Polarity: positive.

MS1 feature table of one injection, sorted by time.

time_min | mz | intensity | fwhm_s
13.18 | 140.998 | 2.8e1 | 3
13.18 | 254.935 | 4.2e0 | 4
13.19 | 115.969 | 2.8e1 | 6
13.19 | 156.991 | 1.4e1 | 3
13.19 | 102.130 | 6.1e0 | 3
13.20 | 496.465 | 3.0e0 | 2
13.21 | 182.969 | 3.5e1 | 11
13.21 | 128.949 | 1.1e1 | 4
13.22 | 141.961 | 3.5e1 | 9
13.23 | 145.957 | 1.8e1 | 10
13.23 | 117.963 | 1.5e1 | 9
13.23 | 102.093 | 5.9e0 | 3
13.23 | 141.001 | 2.8e1 | 5
13.23 | 100.015 | 2.5e1 | 7
13.23 | 153.961 | 9.1e0 | 3
13.23 | 521.744 | 2.0e0 | 5
13.24 | 188.982 | 5.1e0 | 4
13.24 | 790.580 | 3.0e0 | 4
13.25 | 138.971 | 1.6e1 | 2
13.25 | 149.027 | 9.1e0 | 5
13.25 | 421.358 | 3.0e0 | 2
13.26 | 314.895 | 5.1e0 | 3
13.26 | 166.965 | 4.1e0 | 3
13.26 | 592.612 | 3.0e0 | 6
13.27 | 141.987 | 2.9e1 | 7
13.28 | 111.833 | 2.0e0 | 4
13.28 | 337.276 | 1.9e1 | 5
13.29 | 448.263 | 1.5e1 | 3
13.29 | 101.506 | 8.1e0 | 4
13.29 | 147.953 | 5.1e0 | 3
13.29 | 294.900 | 4.1e0 | 3
13.30 | 505.248 | 2.1e1 | 6
13.30 | 165.991 | 1.8e1 | 7
13.30 | 138.976 | 9.2e0 | 4
13.30 | 465.400 | 6.1e0 | 8
13.31 | 223.992 | 2.5e1 | 5
13.31 | 270.099 | 1.9e1 | 7
13.31 | 102.087 | 5.1e0 | 3
13.31 | 223.055 | 2.0e0 | 3
13.31 | 578.569 | 2.0e0 | 4
13.32 | 101.074 | 1.4e1 | 3
13.32 | 112.970 | 1.3e1 | 3
13.32 | 109.024 | 4.1e0 | 3
13.32 | 113.520 | 3.0e0 | 5
13.33 | 466.271 | 2.4e1 | 5
13.33 | 290.612 | 1.7e1 | 5
13.33 | 506.259 | 8.9e0 | 9
13.33 | 542.181 | 6.1e0 | 5
13.33 | 159.973 | 4.1e0 | 5
13.33 | 124.963 | 4.1e0 | 6
13.33 | 112.744 | 3.0e0 | 4
13.33 | 684.671 | 2.0e0 | 3
13.34 | 312.264 | 3.5e1 | 6
13.34 | 487.358 | 1.5e1 | 5
13.34 | 146.984 | 9.1e0 | 4
13.34 | 153.963 | 8.1e0 | 5
13.34 | 291.890 | 4.1e0 | 3
13.34 | 113.520 | 3.0e0 | 5
13.34 | 539.713 | 2.0e0 | 6
13.36 | 483.277 | 2.4e1 | 9
13.36 | 101.509 | 1.1e1 | 7
13.36 | 110.522 | 5.1e0 | 7
13.37 | 312.272 | 3.7e1 | 3
13.37 | 271.097 | 1.2e1 | 3
13.37 | 102.130 | 1.1e1 | 6
13.37 | 590.552 | 3.0e0 | 5
13.37 | 710.143 | 2.0e0 | 4
13.38 | 145.956 | 2.5e1 | 5
13.39 | 142.992 | 1.6e1 | 9
13.39 | 140.949 | 7.4e0 | 6
13.40 | 102.508 | 6.1e0 | 7
13.40 | 271.582 | 3.0e0 | 5
13.40 | 687.123 | 2.0e0 | 4
13.41 | 526.436 | 1.2e1 | 3
13.41 | 125.969 | 9.8e0 | 5
13.41 | 101.011 | 9.1e0 | 3
13.41 | 417.250 | 7.1e0 | 7
13.41 | 580.544 | 3.0e0 | 3
13.42 | 505.255 | 2.5e1 | 13
13.42 | 571.480 | 3.0e0 | 5
13.43 | 539.195 | 3.4e1 | 5
13.43 | 223.999 | 1.6e1 | 5
13.44 | 110.020 | 3.0e1 | 19
13.44 | 158.966 | 2.9e1 | 3
13.44 | 100.013 | 1.4e1 | 9
13.44 | 112.966 | 8.6e0 | 3
13.44 | 488.998 | 2.0e0 | 4
13.45 | 113.969 | 2.8e1 | 12
13.45 | 112.518 | 2.6e1 | 4
13.45 | 270.103 | 2.0e1 | 4
13.45 | 159.974 | 9.1e0 | 5
13.45 | 156.991 | 1.2e1 | 6
13.45 | 101.006 | 5.1e0 | 4
13.45 | 213.887 | 3.0e0 | 6
13.45 | 102.963 | 2.0e0 | 5
13.46 | 186.987 | 2.7e1 | 4
13.46 | 154.967 | 1.4e1 | 5
13.46 | 526.423 | 6.1e0 | 5
13.46 | 495.187 | 3.0e0 | 4
13.46 | 201.981 | 3.0e0 | 6
13.47 | 115.965 | 2.0e1 | 8
13.48 | 541.177 | 1.1e1 | 6
13.48 | 101.975 | 5.5e0 | 3
13.48 | 150.001 | 4.1e0 | 3
13.48 | 140.466 | 3.0e0 | 3
13.49 | 539.188 | 2.4e1 | 5
13.49 | 448.291 | 7.1e0 | 4
13.49 | 149.931 | 3.0e0 | 5
13.50 | 182.968 | 3.0e1 | 15
13.50 | 140.959 | 9.1e0 | 5
13.50 | 466.420 | 6.1e0 | 4
13.50 | 268.900 | 2.0e0 | 3
13.50 | 466.264 | 1.3e1 | 3
13.50 | 130.962 | 5.1e0 | 4
13.51 | 274.865 | 6.1e0 | 4
13.51 | 707.511 | 4.1e0 | 3
13.51 | 112.107 | 4.1e0 | 4
13.52 | 241.890 | 2.3e1 | 12
13.52 | 102.092 | 5.1e0 | 3
13.52 | 103.955 | 2.0e0 | 4
13.53 | 102.132 | 1.0e1 | 6
13.53 | 182.198 | 5.1e0 | 3
13.53 | 754.199 | 2.0e0 | 5
13.54 | 154.970 | 1.8e1 | 5
13.54 | 185.991 | 9.1e0 | 4
13.55 | 223.992 | 2.1e1 | 5
13.55 | 483.278 | 2.1e1 | 5
13.55 | 157.998 | 5.1e0 | 4
13.55 | 315.924 | 2.6e0 | 4
13.56 | 145.960 | 1.8e1 | 7
13.56 | 111.910 | 5.1e0 | 4
13.56 | 242.894 | 5.1e0 | 3
13.56 | 243.885 | 2.8e1 | 4
13.56 | 140.465 | 4.1e0 | 9
13.56 | 363.835 | 2.0e0 | 5
13.57 | 138.975 | 1.3e1 | 5
13.58 | 447.248 | 3.5e1 | 5
13.58 | 140.996 | 3.0e1 | 9
13.58 | 167.994 | 4.1e0 | 4
13.59 | 115.968 | 2.6e1 | 9
13.59 | 110.017 | 2.4e1 | 8
13.59 | 270.102 | 1.5e1 | 4
13.59 | 302.987 | 1.2e1 | 3
13.60 | 443.345 | 1.4e1 | 6
13.60 | 112.969 | 1.0e1 | 3
13.60 | 834.605 | 6.1e0 | 5
13.61 | 448.230 | 8.1e0 | 4
13.61 | 363.835 | 2.0e0 | 5
13.61 | 165.991 | 1.5e1 | 3
13.61 | 178.986 | 5.1e0 | 4
13.61 | 110.527 | 4.1e0 | 6
13.62 | 113.017 | 3.5e1 | 31
13.62 | 101.509 | 1.2e1 | 13
13.62 | 125.968 | 7.1e0 | 3
13.62 | 158.006 | 6.5e0 | 3
13.62 | 195.992 | 5.1e0 | 4
13.62 | 105.956 | 2.0e0 | 4
13.63 | 141.986 | 3.1e1 | 3
13.63 | 113.969 | 2.1e1 | 8
13.63 | 641.109 | 4.1e0 | 4
13.63 | 535.179 | 3.0e0 | 3
13.64 | 505.259 | 2.7e1 | 7
13.64 | 158.965 | 2.3e1 | 9
13.64 | 144.985 | 1.4e1 | 5
13.64 | 245.889 | 1.3e1 | 3
13.65 | 447.254 | 3.0e1 | 5
13.65 | 312.267 | 2.8e1 | 11
13.65 | 103.959 | 5.1e0 | 5
13.66 | 110.020 | 2.9e1 | 22
13.66 | 142.990 | 1.5e1 | 7
13.66 | 171.148 | 4.1e0 | 5
13.67 | 284.916 | 1.9e1 | 4
13.67 | 138.980 | 1.1e1 | 6
13.67 | 128.951 | 9.1e0 | 5
13.67 | 102.128 | 7.1e0 | 5
13.67 | 109.516 | 3.0e0 | 4
13.68 | 115.965 | 2.4e1 | 9
13.68 | 145.958 | 2.0e1 | 5
13.69 | 447.263 | 2.7e1 | 6
13.69 | 443.333 | 9.1e0 | 3
13.69 | 452.423 | 6.1e0 | 4
13.70 | 541.193 | 1.8e1 | 7
13.72 | 124.965 | 7.1e0 | 8
13.72 | 207.016 | 4.1e0 | 5
13.72 | 241.889 | 2.7e1 | 7
13.72 | 290.614 | 1.1e1 | 4
13.73 | 101.072 | 2.3e1 | 9
13.74 | 113.015 | 3.2e1 | 7
13.74 | 505.263 | 2.0e1 | 3
13.74 | 113.522 | 8.1e0 | 3
13.75 | 145.953 | 2.0e1 | 3
13.76 | 795.544 | 1.0e1 | 5
13.77 | 114.017 | 9.1e0 | 7
13.77 | 473.339 | 8.1e0 | 5
13.77 | 147.952 | 5.8e0 | 5
13.78 | 144.982 | 1.0e1 | 7
13.78 | 506.266 | 6.1e0 | 8
13.79 | 429.331 | 1.1e1 | 4
13.79 | 101.012 | 9.9e0 | 10
13.80 | 100.967 | 8.1e0 | 5
